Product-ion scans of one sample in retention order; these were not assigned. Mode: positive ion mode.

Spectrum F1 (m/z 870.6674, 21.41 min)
• 184.1096 2
• 308.0744 2
• 462.3602 3
• 463.3984 1
• 464.4317 3
• 488.2597 3
• 490.4389 16
• 491.3641 5
• 492.3345 1
• 506.4163 3
• 528.4304 2
• 550.3011 2
• 563.5208 2
• 564.6924 2
• 572.3232 1
• 599.4707 1
• 630.5099 1
• 687.7194 4
• 688.5639 2
• 728.0176 2
• 766.6769 1
• 786.6062 2
• 809.3654 1
• 810.7365 1
• 811.5269 24
• 812.6050 100
• 813.4117 3
• 818.8950 4
• 821.5948 2
• 824.6058 2
• 825.5859 3
• 834.6459 4
• 835.8719 4
• 851.8353 2
• 852.7980 5
• 853.6864 5

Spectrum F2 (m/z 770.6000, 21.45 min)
• 184.0264 85
• 504.3303 8
• 506.3516 2
• 564.5925 3
• 565.5557 1
• 586.5372 3
• 587.5360 1
• 629.5407 9
• 709.7287 12
• 710.5292 100
• 711.4983 39

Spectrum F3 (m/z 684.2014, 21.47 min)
• 147.0655 9
• 149.0448 33
• 167.0555 5
• 207.0322 9
• 209.0116 2
• 221.0844 48
• 223.0637 8
• 225.0428 32
• 239.0951 15
• 266.9990 10
• 281.0511 19
• 285.0097 21
• 295.1029 3
• 299.0616 14
• 324.9862 4
• 326.9656 2
• 341.0176 100
• 342.9979 2
• 344.9767 1
• 355.0700 65
• 359.0285 79
• 400.9843 18
• 415.0371 4
• 418.9951 5
• 429.0884 33
• 475.0032 8
• 489.0568 2

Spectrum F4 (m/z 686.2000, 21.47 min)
• 147.0655 16
• 149.0448 66
• 151.0414 10
• 207.0322 13
• 221.0843 77
• 222.0851 20
• 223.0791 22
• 225.0429 48
• 226.0428 12
• 227.0391 17
• 239.0950 26
• 266.9991 12
• 281.0511 24
• 282.0522 9
• 283.0482 13
• 285.0096 25
• 287.0066 13
• 299.0615 19
• 300.0620 10
• 301.0586 9
• 341.0173 100
• 342.0179 66
• 343.0152 96
• 355.0698 71
• 356.0703 43
• 357.0675 74
• 359.0284 86
• 360.0288 51
• 361.0259 79
• 400.9847 13
• 401.9848 12
• 402.9819 22
• 429.0886 32
• 430.0894 26
• 431.0865 58
• 477.0010 15

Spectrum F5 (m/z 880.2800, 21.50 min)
• 237.0635 16
• 238.0752 5
• 239.0359 5
• 311.0998 2
• 313.1564 1
• 373.1016 1
• 535.0845 1
• 607.2455 2
• 608.2009 2
• 609.1608 4
• 830.2007 14
• 831.1696 100

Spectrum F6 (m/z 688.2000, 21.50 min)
• 221.1217 3
• 223.2193 2
• 225.1153 1
• 269.1302 2
• 283.2296 2
• 284.1189 1
• 297.1346 1
• 299.1642 1
• 341.0304 6
• 342.0472 8
• 343.0469 20
• 344.0390 7
• 345.1096 10
• 355.0625 9
• 356.0579 12
• 357.1236 22
• 358.1249 11
• 359.1711 11
• 361.1647 5
• 362.0884 1
• 429.1117 21
• 430.1259 26
• 431.0914 100
• 432.0938 60
• 433.0943 92
• 446.2501 1
• 447.0868 2
• 448.1909 2
• 449.1454 4
• 670.9583 2

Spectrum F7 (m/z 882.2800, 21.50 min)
• 149.0450 2
• 163.0607 5
• 165.0574 1
• 207.0681 2
• 223.0636 4
• 224.0640 1
• 225.0565 3
• 237.0794 100
• 238.0798 44
• 239.0759 58
• 240.0769 10
• 241.0724 4
• 311.0975 4
• 312.0996 3
• 313.0962 5
• 314.1010 1
• 357.0669 1

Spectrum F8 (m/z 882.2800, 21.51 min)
• 207.0298 1
• 237.0870 11
• 238.0802 6
• 239.0503 9
• 240.1634 2
• 241.1398 1
• 311.1664 1
• 608.4200 1
• 609.1902 3
• 610.2043 3
• 611.2034 3
• 831.2549 2
• 832.5521 26
• 833.2148 100

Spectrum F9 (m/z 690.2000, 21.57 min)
• 147.0655 13
• 149.0448 48
• 151.0416 45
• 221.0847 28
• 222.0851 21
• 223.0804 52
• 224.0825 20
• 225.0442 25
• 227.0394 38
• 228.0414 14
• 241.0921 16
• 283.0487 19
• 287.0065 22
• 301.0611 16
• 342.0156 22
• 343.0151 95
• 344.0152 76
• 345.0128 100
• 346.0137 33
• 347.0125 16
• 356.0697 17
• 357.0674 67
• 358.0680 57
• 359.0653 71
• 360.0585 19
• 361.0269 68
• 362.0267 56
• 363.0238 84
• 364.0236 25
• 365.0234 14
• 404.9776 14
• 431.0889 20
• 432.0873 22
• 433.0857 49
• 434.0858 28
• 435.0828 18

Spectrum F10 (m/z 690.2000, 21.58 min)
• 223.0154 3
• 224.0420 1
• 225.0334 2
• 240.2157 2
• 269.0190 3
• 271.0369 2
• 285.0812 2
• 288.0374 1
• 299.1845 1
• 341.0144 1
• 342.0440 5
• 343.0581 8
• 344.0251 5
• 344.9526 13
• 346.0100 3
• 347.0345 5
• 355.0376 3
• 356.1440 3
• 356.9997 11
• 358.0790 6
• 359.0209 22
• 360.0143 6
• 361.0151 8
• 362.9629 3
• 363.9716 2
• 429.2239 2
• 430.1189 7
• 431.0285 32
• 432.0411 44
• 433.0365 100
• 434.0368 52
• 435.0066 44
• 449.1625 3
• 450.7811 2
• 657.0842 1
• 673.0900 3

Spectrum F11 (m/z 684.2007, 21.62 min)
• 147.0656 8
• 149.0448 29
• 167.0554 3
• 207.0323 8
• 209.0109 2
• 221.0843 46
• 223.0636 6
• 225.0427 27
• 239.0950 16
• 266.9990 8
• 281.0512 19
• 285.0096 20
• 295.1026 3
• 299.0619 13
• 324.9859 3
• 326.9668 1
• 341.0175 100
• 342.9989 2
• 355.0698 71
• 359.0284 77
• 400.9841 14
• 415.0385 3
• 418.9946 5
• 429.0883 42
• 475.0034 8
• 489.0560 3

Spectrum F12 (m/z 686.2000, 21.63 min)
• 147.0654 11
• 149.0448 63
• 151.0412 11
• 207.0310 14
• 221.0844 59
• 222.0848 16
• 223.0790 26
• 225.0428 51
• 226.0430 9
• 227.0386 14
• 239.0951 22
• 266.9980 7
• 281.0510 21
• 283.0478 11
• 285.0092 23
• 286.0101 8
• 287.0060 13
• 299.0617 17
• 300.0618 8
• 301.0604 7
• 341.0175 93
• 342.0186 47
• 343.0154 100
• 355.0697 60
• 356.0700 39
• 357.0677 69
• 359.0287 76
• 360.0289 40
• 361.0258 78
• 400.9840 10
• 402.9817 21
• 420.9945 9
• 429.0889 20
• 430.0896 20
• 431.0862 61
• 477.0002 12

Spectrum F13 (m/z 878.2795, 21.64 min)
• 207.0037 2
• 237.0233 27
• 311.0898 5
• 341.0842 1
• 355.1326 2
• 371.0323 1
• 385.1289 2
• 459.1694 2
• 533.1117 3
• 607.1387 9
• 827.5436 2
• 828.6021 22
• 829.2229 100

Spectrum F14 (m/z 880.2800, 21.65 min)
• 149.0448 1
• 163.0602 4
• 181.0717 1
• 207.0691 2
• 223.0637 4
• 225.0443 1
• 237.0792 100
• 238.0798 23
• 239.0755 21
• 311.0982 6
• 312.0964 2
• 313.0951 3

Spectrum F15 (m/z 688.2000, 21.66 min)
• 147.0658 11
• 149.0446 45
• 151.0415 21
• 221.0846 38
• 222.0849 12
• 223.0811 36
• 225.0439 23
• 226.0436 13
• 227.0394 28
• 239.0954 15
• 281.0509 12
• 282.0528 12
• 283.0470 18
• 285.0095 14
• 286.0089 14
• 287.0054 12
• 301.0567 15
• 341.0169 32
• 342.0180 34
• 343.0150 100
• 344.0148 47
• 345.0135 40
• 355.0688 18
• 356.0693 19
• 357.0669 62
• 358.0667 24
• 359.0332 24
• 359.0577 22
• 360.0283 26
• 361.0260 86
• 362.0247 27
• 363.0237 30
• 402.9791 13
• 431.0876 33
• 432.0890 18
• 433.0846 17

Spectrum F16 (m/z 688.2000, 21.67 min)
• 221.1297 3
• 222.7777 4
• 225.1976 2
• 268.0580 1
• 269.0928 3
• 270.8566 2
• 281.9528 1
• 283.0992 1
• 284.1622 1
• 296.0692 2
• 297.2472 1
• 327.0551 1
• 341.0763 9
• 341.9709 4
• 343.0305 20
• 344.0083 9
• 345.0327 7
• 355.0751 14
• 356.1335 6
• 357.0820 24
• 358.0620 14
• 359.0506 12
• 360.3185 2
• 361.0856 3
• 362.1189 1
• 362.9562 2
• 429.0975 18
• 430.1014 26
• 431.0850 100
• 432.1029 62
• 433.0568 82
• 447.1787 2
• 449.1595 4
• 491.0895 3
• 493.1628 3
• 670.8726 1

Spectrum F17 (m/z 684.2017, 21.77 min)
• 147.0656 8
• 149.0448 33
• 167.0557 4
• 207.0323 9
• 209.0113 2
• 221.0843 46
• 223.0636 7
• 225.0428 31
• 239.0950 15
• 266.2861 2
• 266.9990 9
• 281.0510 19
• 285.0096 21
• 295.1033 3
• 299.0617 15
• 324.9859 3
• 339.0350 1
• 341.0176 100
• 342.9959 1
• 344.9780 1
• 355.0699 63
• 359.0285 76
• 373.0802 1
• 400.9841 15
• 415.0376 3
• 418.9950 6
• 429.0884 32
• 475.0034 8
• 489.0575 2

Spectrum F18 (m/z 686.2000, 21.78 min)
• 147.0665 10
• 149.0448 60
• 151.0414 9
• 167.0555 10
• 207.0322 16
• 221.0840 66
• 222.0851 19
• 223.0787 20
• 225.0429 49
• 226.0429 11
• 227.0389 17
• 239.0952 19
• 266.9992 11
• 281.0506 21
• 283.0467 11
• 285.0098 17
• 286.0093 9
• 287.0058 14
• 299.0613 19
• 301.0578 10
• 341.0173 98
• 342.0177 52
• 343.0154 100
• 355.0700 66
• 356.0706 37
• 357.0674 75
• 359.0287 70
• 360.0290 45
• 361.0260 76
• 400.9873 10
• 401.9869 8
• 402.9837 21
• 429.0883 25
• 430.0905 25
• 431.0863 54
• 476.9999 12

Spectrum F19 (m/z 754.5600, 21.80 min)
• 294.2115 2
• 295.2524 3
• 296.3326 1
• 361.2078 18
• 362.2174 28
• 363.2166 19
• 392.2455 70
• 393.2259 100
• 394.2234 54
• 613.4778 5
• 735.6030 5
• 736.5058 27

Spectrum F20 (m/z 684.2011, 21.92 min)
• 147.0657 9
• 149.0449 33
• 167.0554 4
• 207.0325 9
• 209.0125 2
• 221.0844 49
• 223.0637 8
• 225.0429 30
• 239.0952 17
• 266.9991 9
• 281.0512 20
• 285.0097 21
• 295.1033 2
• 299.0619 16
• 324.9872 4
• 326.9658 2
• 341.0178 100
• 342.9958 2
• 344.9773 1
• 355.0701 66
• 359.0287 82
• 400.9844 20
• 415.0378 3
• 418.9948 6
• 429.0887 34
• 475.0031 8
• 489.0540 2

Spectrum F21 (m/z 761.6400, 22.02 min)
• 184.0405 100
• 185.0468 32
• 186.0357 9
• 742.6165 3
• 743.6456 24

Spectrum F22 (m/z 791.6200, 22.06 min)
• 124.9998 3
• 184.0733 100
• 185.0769 30
• 186.0777 19
• 187.0813 2

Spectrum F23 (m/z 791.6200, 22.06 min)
• 183.9727 100
• 184.9907 30
• 185.9772 14
• 502.9599 2
• 506.4144 1
• 525.3516 2
• 526.3195 1
• 576.5536 3
• 732.5679 3
• 762.1310 5
• 781.8677 4
• 782.6240 2

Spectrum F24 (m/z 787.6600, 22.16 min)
• 183.9848 100
• 185.0581 23
• 186.0526 11
• 768.4702 4
• 769.5761 27
• 770.5496 1

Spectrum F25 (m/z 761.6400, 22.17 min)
• 184.0242 100
• 185.0475 26
• 186.0494 10
• 615.7332 1
• 637.6125 4
• 742.6267 5
• 743.6275 18

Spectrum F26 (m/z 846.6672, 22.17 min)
• 90.1025 3
• 146.9816 20
• 159.0986 4
• 184.0732 100
• 194.9840 5
• 279.1264 10
• 303.8168 4
• 342.2888 3
• 342.3029 3
• 395.2429 4
• 400.7645 4
• 495.4964 4
• 530.3664 9
• 531.3710 5
• 641.5911 8
• 663.5597 10
• 787.5587 19
• 795.1108 3

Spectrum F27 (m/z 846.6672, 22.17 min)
• 183.9967 3
• 237.0599 4
• 279.1135 6
• 353.2664 2
• 370.1195 2
• 530.3513 12
• 531.3666 11
• 609.5737 2
• 611.6188 2
• 612.7472 2
• 628.6771 2
• 630.6567 1
• 631.6453 2
• 641.5488 3
• 663.5162 8
• 664.4565 8
• 704.0222 10
• 727.1798 2
• 781.5833 2
• 786.8483 8
• 787.5168 100
• 788.6259 58
• 797.1907 12
• 807.7147 9
• 808.6751 3
• 809.6063 2
• 811.6072 2
• 814.6308 2
• 816.2615 11
• 817.3084 3
• 828.3557 4
• 829.3708 3
• 833.5889 3
• 834.7405 2
• 837.1824 15
• 838.1118 2

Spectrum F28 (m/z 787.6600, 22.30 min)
• 184.0555 100
• 185.0572 22
• 186.0247 10
• 768.6429 5
• 769.6544 17

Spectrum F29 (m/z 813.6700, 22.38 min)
• 184.0363 100
• 185.0388 20
• 186.0796 8
• 751.4900 1
• 753.4995 2
• 754.5693 2
• 755.5638 1
• 794.6860 6
• 795.6710 22
• 796.6797 6
• 813.6807 2

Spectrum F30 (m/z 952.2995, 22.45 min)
• 207.0317 1
• 237.0904 21
• 311.1293 3
• 355.0930 2
• 371.0555 1
• 385.1403 2
• 429.1057 1
• 459.1211 1
• 533.1417 1
• 607.2014 5
• 681.1354 11
• 902.3466 14
• 903.2418 100

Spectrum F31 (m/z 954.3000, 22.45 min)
• 149.0449 2
• 163.0605 4
• 207.0686 3
• 221.0848 1
• 223.0638 5
• 224.0641 1
• 225.0453 2
• 237.0794 100
• 238.0800 25
• 239.0759 18
• 281.0512 2
• 299.0609 1
• 311.0981 5
• 312.0988 2
• 313.0960 2
• 355.0697 1

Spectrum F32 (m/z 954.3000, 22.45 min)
• 237.0359 15
• 238.0544 4
• 239.0538 3
• 311.0789 2
• 607.1111 1
• 608.1307 2
• 609.1362 3
• 681.1287 2
• 682.1904 3
• 683.1578 7
• 904.1552 21
• 905.1772 100

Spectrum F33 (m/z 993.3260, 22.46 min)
• 261.9014 17
• 341.2352 13
• 390.1212 14
• 397.2984 11
• 406.3144 11
• 446.1804 18
• 485.3728 21
• 531.4431 8
• 674.4713 18
• 694.3023 13
• 723.1656 41
• 765.5139 16
• 783.6031 15
• 799.6807 12
• 808.4503 10
• 809.0898 8
• 810.7788 25
• 833.5137 12
• 859.5443 12
• 860.2839 14
• 866.5164 9
• 869.6891 11
• 873.5536 11
• 889.7190 23
• 900.8897 9
• 904.7083 11
• 908.6793 27
• 932.0408 16
• 933.4465 55
• 934.7416 62
• 935.4623 12
• 957.9348 12
• 966.4221 17
• 974.7570 69
• 975.6360 100
• 976.8193 29

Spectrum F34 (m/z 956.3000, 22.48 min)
• 149.0452 1
• 163.0604 4
• 207.0310 2
• 207.0680 2
• 209.0642 1
• 223.0636 5
• 224.0648 2
• 225.0594 3
• 237.0793 100
• 238.0798 40
• 239.0757 49
• 240.0768 8
• 241.0721 2
• 311.0975 4
• 312.0993 3
• 313.0956 4
• 356.0610 1

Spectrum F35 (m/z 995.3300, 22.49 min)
• 819.6741 8
• 861.4545 43
• 872.6544 29
• 890.8769 49
• 936.6093 100
• 976.8868 25
• 977.9333 60
• 980.4161 63

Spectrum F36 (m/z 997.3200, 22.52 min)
• 401.0266 15
• 473.4297 53
• 479.2893 52
• 496.2806 28
• 546.5511 31
• 547.4939 20
• 601.6331 11
• 637.5970 27
• 702.3619 48
• 714.4970 22
• 744.4980 23
• 745.6388 71
• 756.5269 38
• 757.2997 12
• 807.8897 15
• 810.7540 18
• 835.7004 59
• 836.6288 38
• 847.7279 14
• 848.8487 19
• 854.6755 79
• 861.5784 31
• 862.7015 38
• 867.9017 15
• 883.6858 62
• 912.6688 85
• 915.9268 22
• 935.9681 96
• 937.9842 32
• 940.7495 33
• 966.6497 22
• 967.7917 28
• 969.4326 27
• 979.3989 100
• 980.0214 11
• 982.2777 30

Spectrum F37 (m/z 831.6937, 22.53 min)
• 183.9963 100
• 771.7149 1
• 772.5658 2
• 813.6563 10

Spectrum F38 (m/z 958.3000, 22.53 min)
• 236.9445 7
• 238.0428 6
• 239.0054 9
• 239.9866 3
• 241.0727 3
• 374.1959 2
• 608.9705 1
• 610.0964 1
• 611.1708 2
• 612.1183 1
• 683.1591 1
• 684.1015 2
• 685.0803 4
• 686.1673 3
• 687.1596 4
• 703.3996 2
• 704.3390 5
• 821.7348 1
• 895.0520 1
• 907.2460 5
• 908.3502 36
• 909.1436 100

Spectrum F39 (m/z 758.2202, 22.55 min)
• 147.0656 17
• 149.0448 65
• 167.0554 10
• 184.0732 2
• 207.0322 9
• 209.0117 2
• 221.0843 50
• 223.0637 4
• 225.0428 30
• 239.0950 17
• 266.9989 6
• 281.0511 100
• 283.0304 1
• 285.0096 13
• 295.1028 3
• 299.0615 77
• 324.9868 2
• 326.9659 11
• 341.0176 70
• 342.9979 1
• 344.9764 16
• 355.0699 50
• 359.0284 58
• 400.9842 6
• 415.0367 61
• 418.9970 2
• 429.0885 20
• 460.9519 3
• 475.0030 8
• 503.1073 6

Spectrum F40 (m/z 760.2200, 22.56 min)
• 147.0655 25
• 149.0447 92
• 150.0436 11
• 151.0414 13
• 167.0554 12
• 184.0730 17
• 207.0318 10
• 221.0842 61
• 222.0852 13
• 223.0800 14
• 225.0429 38
• 239.0951 20
• 281.0509 100
• 282.0513 40
• 283.0481 44
• 285.0096 15
• 299.0615 76
• 300.0621 28
• 301.0590 34
• 326.9634 10
• 341.0173 60
• 342.0178 28
• 343.0155 42
• 344.9759 12
• 346.9732 10
• 355.0696 35
• 356.0705 20
• 357.0673 30
• 359.0284 48
• 360.0288 26
• 361.0255 35
• 415.0361 35
• 416.0370 27
• 417.0344 49
• 429.0880 11
• 431.0865 16

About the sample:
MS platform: LTQ Velos ETD
Study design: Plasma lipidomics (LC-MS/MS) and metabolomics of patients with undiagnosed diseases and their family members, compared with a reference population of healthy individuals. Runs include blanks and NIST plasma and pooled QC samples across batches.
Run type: pooled QC
Method: LC-MS/MS lipidomics, positive mode
Study: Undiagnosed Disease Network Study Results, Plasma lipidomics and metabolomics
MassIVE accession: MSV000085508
